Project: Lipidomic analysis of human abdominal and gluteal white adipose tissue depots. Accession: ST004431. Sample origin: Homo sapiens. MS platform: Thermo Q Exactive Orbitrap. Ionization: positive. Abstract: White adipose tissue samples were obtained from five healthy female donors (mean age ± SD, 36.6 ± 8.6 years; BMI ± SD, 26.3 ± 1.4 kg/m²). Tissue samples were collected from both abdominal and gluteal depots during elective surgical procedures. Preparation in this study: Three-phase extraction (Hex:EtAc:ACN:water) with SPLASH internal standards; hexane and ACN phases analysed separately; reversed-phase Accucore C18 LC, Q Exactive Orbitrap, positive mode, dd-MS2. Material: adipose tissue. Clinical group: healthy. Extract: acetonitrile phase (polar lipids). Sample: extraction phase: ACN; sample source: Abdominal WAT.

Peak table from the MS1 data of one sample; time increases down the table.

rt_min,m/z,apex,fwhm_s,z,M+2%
30.30,643.8360,7.1e4,98,-,-
30.35,341.2687,7.2e4,80,-,-
30.39,267.2323,7.5e4,95,-,-
30.39,514.4105,6.4e4,19,-,-
30.44,475.3106,9.0e4,643,-,-
30.44,328.2571,5.9e4,40,-,-
30.48,285.2429,1.4e5,1385,-,-
30.48,268.1994,1.2e5,1261,-,-
30.48,425.3660,1.2e5,864,-,-
30.48,319.2848,1.1e5,1189,-,-
30.48,381.2256,9.7e4,425,-,-
30.48,738.6253,6.5e4,16,-,-
30.52,280.1630,2.7e5,731,-,-
30.52,325.2377,8.1e4,1081,-,-
30.52,252.2041,7.0e4,117,-,-
30.52,298.2021,6.5e4,24,-,-
30.57,553.4607,1.5e5,409,-,-
30.57,557.4458,9.2e4,624,-,-
30.57,642.5328,7.9e4,77,-,-
30.57,624.9310,7.0e4,24,-,-
30.57,437.3465,6.8e4,45,-,-
30.61,353.9015,7.9e4,24,-,-
30.61,310.2380,6.9e4,72,-,-
30.66,313.2741,5.7e5,1507,-,-
30.66,586.5421,3.3e5,1277,-,-
30.66,284.9618,3.0e5,385,-,-
30.66,308.2801,1.1e5,982,-,-
30.66,628.4992,1.1e5,864,-,-
30.66,299.2222,9.3e4,1237,-,-
30.66,808.7529,7.7e4,58,-,-
30.66,633.8072,7.4e4,45,-,-
30.66,773.2757,7.2e4,40,-,-
30.66,500.3957,7.1e4,19,-,-
30.66,282.2796,6.4e4,13,-,-
30.70,261.0773,1.7e5,348,-,-
30.70,835.7717,7.5e4,66,-,-
30.74,558.5106,1.2e5,606,-,-
30.74,356.2891,8.4e4,242,-,-
30.74,672.5261,6.4e4,21,-,-
30.79,263.1647,8.7e4,438,-,-
30.83,554.4631,8.8e4,284,-,-
30.83,1100.7612,6.9e4,27,-,-
30.83,362.2909,6.5e4,32,-,-
30.88,369.8884,2.0e5,1092,-,-
30.97,497.8319,8.7e4,382,-,-
30.97,283.1529,7.7e4,40,-,-
30.97,808.7528,7.4e4,40,-,-
30.97,341.0942,6.7e4,27,-,-
31.01,551.5044,2.1e5,846,-,-
31.01,288.9558,1.0e5,388,-,-
31.01,638.3098,7.3e4,42,-,-
31.01,532.3856,6.8e4,64,-,-
31.01,846.7559,6.2e4,24,-,-
31.01,966.7844,6.0e4,45,-,-
31.05,267.1960,6.4e5,1660,-,-
31.05,337.2355,1.1e5,1173,-,-
31.05,333.3005,8.9e4,1173,-,-
31.05,701.2555,6.4e4,24,-,-
31.05,359.8595,5.7e4,21,-,-
31.10,592.5423,1.0e5,763,-,-
31.10,260.9494,8.4e4,313,-,-
31.10,687.2029,7.5e4,82,-,-
31.10,504.3209,6.5e4,32,-,-
31.10,797.7427,6.4e4,19,-,-
31.10,640.5886,6.4e4,48,-,-
31.10,476.9049,6.4e4,19,-,-
31.10,537.1677,6.0e4,24,-,-
31.10,559.5168,6.0e4,24,-,-
31.14,330.0090,1.5e5,467,-,-
31.14,288.2538,1.2e5,1753,-,-
31.14,416.3547,1.1e5,488,-,-
31.14,631.8101,1.1e5,531,-,-
31.14,680.5836,6.5e4,32,-,-
31.19,886.7690,1.4e5,218,-,-
31.19,497.4253,9.2e4,694,-,-
31.19,251.1634,8.9e4,632,-,-
31.19,672.5261,7.3e4,29,-,-
31.19,351.2527,6.6e4,64,-,-
31.19,660.2920,6.5e4,24,-,-
31.19,333.3351,6.3e4,66,-,-
31.23,309.2056,2.4e5,1310,-,-
31.23,319.2251,8.4e4,643,-,-
31.23,523.4732,8.4e4,507,-,-
31.23,373.2956,6.8e4,53,-,-
31.23,476.3303,6.2e4,13,-,-
31.28,672.7786,1.1e5,337,-,-
31.28,614.9034,6.1e4,37,-,-
31.32,284.9106,2.1e5,721,-,-
31.32,344.8663,1.8e5,512,-,-
31.32,546.9156,7.0e4,96,-,-
31.32,271.1157,6.9e4,37,-,-
31.32,623.3050,6.3e4,42,-,-
31.36,437.8761,3.2e5,1076,-,-
31.36,552.5078,9.4e4,582,-,-
31.36,688.5225,7.9e4,66,-,-
31.36,282.2797,7.5e4,24,-,-
31.36,269.1369,7.2e4,32,-,-
31.36,432.2815,6.9e4,37,-,-
31.36,439.1509,5.8e4,27,-,-
31.45,429.2617,1.7e5,377,-,-
31.45,353.2307,7.1e4,45,-,-
31.45,638.3097,5.9e4,16,-,-
31.50,391.1079,1.9e5,688,-,-
31.50,556.9442,1.1e5,196,-,-
31.50,426.2189,8.3e4,141,-,-
31.50,640.4631,7.0e4,88,-,-
31.50,276.8789,5.9e4,21,-,-
31.50,306.2431,5.8e4,21,-,-
31.54,396.3677,2.2e5,766,-,-
31.54,275.2586,1.7e5,851,-,-
31.54,286.9077,8.2e4,273,-,-
31.54,329.1600,5.9e4,13,-,-
31.58,269.1751,8.6e4,729,-,-
31.58,627.5402,8.2e4,114,-,-
31.58,575.8482,8.1e4,210,-,-
31.58,500.3959,7.0e4,24,-,-
31.58,359.8594,6.4e4,21,-,-
31.58,835.7726,6.1e4,13,-,-
31.63,532.9000,7.3e4,27,-,-
31.63,328.2570,6.7e4,16,-,-
31.63,701.2558,6.5e4,24,-,-
31.67,293.1735,1.1e5,411,-,-
31.67,554.4631,8.9e4,42,-,-
31.67,281.2115,7.1e4,19,-,-
31.72,750.7946,2.6e5,250,-,-
31.72,518.8843,8.9e4,143,-,-
31.72,267.2323,7.9e4,16,-,-
31.72,371.3273,7.4e4,390,-,-
31.76,469.3300,2.4e5,729,-,-
31.76,504.3911,6.9e4,40,-,-
31.76,565.8194,6.8e4,16,-,-
31.81,878.8159,5.9e5,11,1,-
31.81,878.7447,5.8e5,11,1,-
31.81,866.7807,5.6e5,11,1,-
31.81,906.7753,5.6e5,11,1,-
31.81,904.7621,5.1e5,11,1,-
31.81,874.7870,4.7e5,11,1,-
31.81,862.7510,4.2e5,11,1,-
31.81,838.7503,3.7e5,27,1,-
31.81,881.7602,3.6e5,11,-,-
31.81,836.7346,3.3e5,19,1,-
31.81,855.7423,3.2e5,13,-,-
31.81,902.8170,3.0e5,11,-,-
31.81,820.7401,2.8e5,13,-,-
31.81,876.7367,2.8e5,11,-,-
31.81,904.8320,2.7e5,21,-,-
31.81,888.7666,2.7e5,58,-,-
31.81,846.7575,2.0e5,16,-,-
31.81,270.2796,1.4e5,146,-,-
31.81,752.6408,1.3e5,27,-,-
31.81,696.5788,1.3e5,1019,-,-
31.81,644.4951,1.2e5,966,-,-
31.81,364.3427,1.1e5,1261,-,-
31.81,740.6409,1.1e5,13,-,-
31.81,797.7429,9.9e4,35,-,-
31.81,596.4374,8.8e4,66,-,-
31.81,680.5834,8.3e4,27,-,-
31.81,738.6249,7.8e4,29,-,-
31.81,420.3331,7.6e4,19,-,-
31.85,410.8571,5.6e5,542,-,-
31.85,478.8448,4.3e5,470,-,-
31.85,600.4685,1.8e5,822,-,-
31.85,820.7797,1.4e5,220,-,-
31.85,268.2123,1.2e5,1248,-,-
31.85,699.7974,9.7e4,305,-,-
31.90,682.8071,3.2e5,268,-,-
31.90,447.2793,3.1e5,869,-,-
31.90,299.1474,9.4e4,239,-,-
31.90,1022.7443,9.3e4,125,-,-
31.90,315.1791,6.1e4,27,-,-
31.94,548.8294,2.8e5,329,-,-
31.94,752.7918,1.7e5,242,-,-
31.94,385.1548,1.7e5,710,-,-
31.94,455.3142,1.6e5,465,-,-
31.94,954.7568,1.3e5,212,-,-
31.94,923.8158,7.6e4,82,-,-
31.94,353.9014,6.4e4,32,-,-
31.98,425.2157,3.1e5,1221,-,-
31.98,291.2535,2.1e5,936,-,-
31.98,385.2354,1.5e5,688,-,-
31.98,532.9000,8.3e4,16,-,-
31.98,497.8316,7.6e4,35,-,-
32.03,490.8703,4.1e5,273,-,-
32.03,641.8388,2.1e5,305,-,-
32.03,442.3022,2.1e5,685,-,-
32.03,488.9566,1.6e5,231,-,-
32.03,313.3664,1.6e5,987,-,-
32.03,956.7548,8.5e4,122,-,-
32.03,981.7767,8.2e4,24,-,-
32.03,478.1792,7.6e4,37,-,-
32.03,351.2528,6.6e4,27,-,-
32.03,638.3097,6.2e4,16,-,-
32.03,711.8237,6.0e4,16,-,-
32.07,480.8416,3.2e5,316,-,-
32.07,659.2884,1.8e5,321,-,-
32.07,571.4614,1.2e5,912,-,-
32.07,740.7660,1.0e5,308,-,-
32.07,585.5296,9.6e4,790,-,-
32.07,846.4860,8.7e4,24,-,-
32.12,265.2167,1.4e5,792,-,-
